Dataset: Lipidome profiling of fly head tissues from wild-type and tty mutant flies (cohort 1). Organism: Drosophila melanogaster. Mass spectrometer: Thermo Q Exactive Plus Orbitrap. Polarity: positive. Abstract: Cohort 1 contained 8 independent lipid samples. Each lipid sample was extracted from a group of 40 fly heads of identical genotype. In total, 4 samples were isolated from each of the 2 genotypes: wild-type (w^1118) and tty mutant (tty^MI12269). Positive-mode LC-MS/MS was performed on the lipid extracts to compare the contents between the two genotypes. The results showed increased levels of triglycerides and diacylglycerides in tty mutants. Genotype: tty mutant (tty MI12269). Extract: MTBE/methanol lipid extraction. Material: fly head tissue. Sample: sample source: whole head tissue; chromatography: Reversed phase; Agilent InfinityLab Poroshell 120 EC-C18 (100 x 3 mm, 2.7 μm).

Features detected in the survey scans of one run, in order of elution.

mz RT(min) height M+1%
765.680 15.31 6.7e5 -
798.718 15.31 2.3e5 -
681.586 15.31 1.5e5 -
918.811 15.31 1.4e5 -
363.228 15.31 1.0e5 -
840.692 15.32 6.8e5 56
453.394 15.32 4.3e5 37
776.748 15.32 3.8e5 -
458.420 15.32 2.1e5 -
594.944 15.32 1.9e5 -
432.885 15.32 1.3e5 -
719.617 15.32 1.2e5 -
741.600 15.33 7.2e5 -
824.733 15.33 4.4e5 -
495.432 15.33 1.2e5 -
905.799 15.33 8.8e4 -
703.585 15.34 2.2e5 -
566.623 15.34 1.8e5 -
1059.662 15.34 1.7e5 -
743.606 15.34 1.5e5 -
339.345 15.34 1.2e5 -
613.560 15.34 1.2e5 -
486.355 15.34 9.5e4 -
611.185 15.34 9.2e4 -
787.663 15.35 7.3e5 -
776.639 15.35 4.4e5 64
825.736 15.35 3.8e5 -
472.436 15.35 3.4e5 -
736.010 15.35 1.1e5 -
682.744 15.35 1.0e5 -
737.285 15.35 9.3e4 -
844.738 15.36 2.4e5 53
765.577 15.36 8.9e4 -
790.692 15.36 4.0e5 72
468.514 15.36 1.2e5 -
859.721 15.36 8.8e4 -
491.409 15.37 4.4e5 -
742.603 15.37 4.2e5 -
866.707 15.37 3.9e5 -
864.763 15.37 3.3e5 -
